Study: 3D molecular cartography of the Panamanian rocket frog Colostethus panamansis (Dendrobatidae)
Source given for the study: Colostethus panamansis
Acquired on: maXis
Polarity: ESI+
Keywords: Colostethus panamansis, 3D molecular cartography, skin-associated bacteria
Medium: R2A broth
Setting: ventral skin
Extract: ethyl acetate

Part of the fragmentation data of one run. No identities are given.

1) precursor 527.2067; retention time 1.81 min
**up to 15%** 136.1026,152.0358,183.1278,187.1250,255.0766,272.0931,313.1496,366.1479,393.1953,421.1633,509.1936
**15 to 50%** 347.1258,365.1388
**over 50%** 527.2064

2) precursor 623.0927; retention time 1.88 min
**up to 15%** 289.9720,331.9870,351.9941,414.0168,416.0114,458.0272,541.0614
**15 to 50%** 394.0074,456.0288,476.0387,478.0340,558.0691
**over 50%** 540.0568,623.0919

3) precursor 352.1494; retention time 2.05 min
**up to 15%** 110.0724,135.0390,136.0356,136.0537,144.0620,154.0638,206.0695,224.0959,251.0941,289.1094,334.1345
**15 to 50%** 130.0606,223.0936
**over 50%** 134.0389

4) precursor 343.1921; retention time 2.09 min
**up to 15%** 111.0989,118.0947,125.0849,128.0765,128.0992,155.0961,156.0936,165.0710,225.1318,256.1739,268.2007,310.1342
**15 to 50%** 189.1032
**over 50%** 127.0969

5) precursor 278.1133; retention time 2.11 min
**up to 15%** 145.0730,180.1131,260.1176
**15 to 50%** 102.0995,114.1039,130.0988,161.0851,168.0824,198.1282,234.1535,262.1526
**over 50%** 130.0618,216.1433,244.1425

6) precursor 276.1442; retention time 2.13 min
**up to 15%** 101.0852,131.0888,149.0879,150.0673,161.0867,184.1356,195.0945,214.0948,241.1033,242.0915,260.0992
**15 to 50%** 168.0813,196.0786
**over 50%** 130.0618

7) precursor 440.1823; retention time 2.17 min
**up to 15%** 166.1004,262.1408,376.1919
**15 to 50%** 116.0775,128.0818,134.0577,212.0763,232.1404,243.1269,394.2086,404.1956
**over 50%** 242.1205,260.1380,422.2043

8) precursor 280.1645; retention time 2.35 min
**up to 15%** 112.0517,127.0519,143.0671,151.0907,156.0779,161.0832,166.9561,245.1482
**15 to 50%** 198.1288,217.1449,262.1548
**over 50%** 150.0908,216.1434,244.1400

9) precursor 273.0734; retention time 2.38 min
**up to 15%** 121.0519,125.0855,151.1058,152.0815,158.0811,171.0942,175.1366,184.9677,197.1066,215.0860,255.0621,259.1164
**15 to 50%** 175.0857
**over 50%** 116.0443

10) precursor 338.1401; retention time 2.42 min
**up to 15%** 109.0388,142.1059,167.0524,178.1098,220.0795,222.0068,224.0762,227.0846,229.9211
**15 to 50%** 155.0525,292.1340,338.1422
**over 50%** 125.0352,212.0748

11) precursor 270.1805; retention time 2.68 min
**up to 15%** 132.0040,136.0910,141.0769,165.1150,170.0814,183.1310,184.1346,202.9877,210.1450,211.2314,253.1539,270.1801
**15 to 50%** 212.1312
**over 50%** 211.1272

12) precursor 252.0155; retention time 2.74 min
**up to 15%** 100.9995,108.9716,112.0976,130.0988,134.0292,135.9541,161.9741,163.0318,187.0998
**15 to 50%** 107.9652,115.9648,133.9776,179.9856
**over 50%** 151.9893

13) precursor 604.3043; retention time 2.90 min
**up to 15%** 118.0965,186.0935,201.1154,237.1085,245.1461,246.1162,320.6616,378.2106
**15 to 50%** 144.0792,216.1436,244.1370,263.1592,424.2247
**over 50%** 262.1518

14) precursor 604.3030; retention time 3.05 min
**up to 15%** 127.0537,130.1017,145.0636,196.1125,198.1283,234.1516,245.1472,264.1309,406.2071
**15 to 50%** 216.1405,244.1381,263.1553,424.2216
**over 50%** 262.1517

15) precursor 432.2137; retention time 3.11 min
**up to 15%** 116.0813,127.0949,155.0487,171.1340,173.0697,175.1346,190.1100,200.0838,249.1568,269.1437,328.1835,402.1904
**15 to 50%** 145.0760
**over 50%** 189.1039

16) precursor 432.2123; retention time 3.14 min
**up to 15%** 184.1371,190.1090,199.0826,224.1000,231.1223,264.9313,269.1655,302.1764,387.2328
**15 to 50%** 145.0737,173.0688,174.0717,260.1490
**over 50%** 189.1029

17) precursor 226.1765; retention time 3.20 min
**up to 15%** 117.0771,126.0820,130.9362,141.0623,152.0902,153.0777,163.0130,163.1484,180.0809,181.1504,182.1329
**15 to 50%** 154.0884
**over 50%** 125.0827,209.1478

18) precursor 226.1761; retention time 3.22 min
**up to 15%** 125.9684,126.0861,136.1249,153.1234,155.0907,181.1519,182.1551,185.9439,212.9700,226.1776
**15 to 50%** 154.0882,210.1534
**over 50%** 125.0839,209.1476

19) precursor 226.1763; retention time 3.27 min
**up to 15%** 112.0849,126.0840,136.1241,141.0824,153.0767,155.0878,182.1511,211.1500,226.1762
**15 to 50%** 181.1508,210.1503
**over 50%** 125.0818,154.0878,209.1476

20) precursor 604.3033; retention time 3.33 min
**up to 15%** 118.0963,145.0659,196.1142,198.1317,217.1446,234.1528,263.1555,378.2120,425.2226,586.2952
**15 to 50%** 216.1443,244.1410,424.2230
**over 50%** 262.1528

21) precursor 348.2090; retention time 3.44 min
**up to 15%** 102.0464,102.0686,128.1196,129.1129,136.0900,141.0510,165.0709,195.1831,201.1466,234.1872,244.1683
**15 to 50%** 148.0767,169.0499
**over 50%** 173.1439

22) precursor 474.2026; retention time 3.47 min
**15 to 50%** 104.0440,127.0515,133.0463,150.0718,161.0828,200.1100,220.1003,228.0891,230.1075,258.1006,261.0433,438.1858
**over 50%** 276.1117,294.1245

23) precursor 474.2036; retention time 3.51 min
**up to 15%** 230.0983,248.1150,277.1215,295.1255
**15 to 50%** 104.0634,133.0439,150.0723,212.0927,220.1064,228.0897,258.0922,438.1861
**over 50%** 276.1150,294.1244

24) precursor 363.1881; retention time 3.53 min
**up to 15%** 119.0614,124.0581,130.0592,136.1153,137.0936,148.0629,183.1034,217.1040,263.1060
**15 to 50%** 123.0553,147.0558
**over 50%** 136.0882,165.0689,182.0977

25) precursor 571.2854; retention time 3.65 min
**up to 15%** 154.1024,161.1034,226.0904,231.1368,374.1885,392.2074,535.2831
**15 to 50%** 150.1038,247.1554,326.1767,355.1831,373.1878,391.2117
**over 50%** 325.1707

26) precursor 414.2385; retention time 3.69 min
**up to 15%** 103.0471,110.0798,142.0576,148.0640,158.1074,165.0668,190.1055,209.1505,340.2113
**15 to 50%** 127.0950,226.1783,286.1663,287.1635
**over 50%** 189.1026

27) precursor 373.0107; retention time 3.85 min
**up to 15%** 154.9588,190.9740,195.0878,203.0797,211.0062,211.0309,267.0646,290.9882,295.2520,313.1838
**15 to 50%** 156.9984,175.0042,272.9873
**over 50%** 193.0172

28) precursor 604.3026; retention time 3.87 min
**up to 15%** 118.0988,130.0972,145.0634,198.1297,217.1438,234.1542,245.1399,263.1536,424.2166,586.2940
**15 to 50%** 196.1157,216.1412,244.1412
**over 50%** 262.1543

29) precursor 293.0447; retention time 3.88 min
**up to 15%** 110.9867,128.9933,131.0267,138.9849,147.0103,147.9820,149.1401,165.0247,172.9950,203.0526
**15 to 50%** 156.9941,175.0047,211.0302
**over 50%** 193.0198

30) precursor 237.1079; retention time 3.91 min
**up to 15%** 117.0617,118.0707,118.9521,130.0759,133.1108,136.9796,165.0185,166.0590,200.9727,211.0231,219.1035
**15 to 50%** 110.9854,147.0764
**over 50%** 146.0724
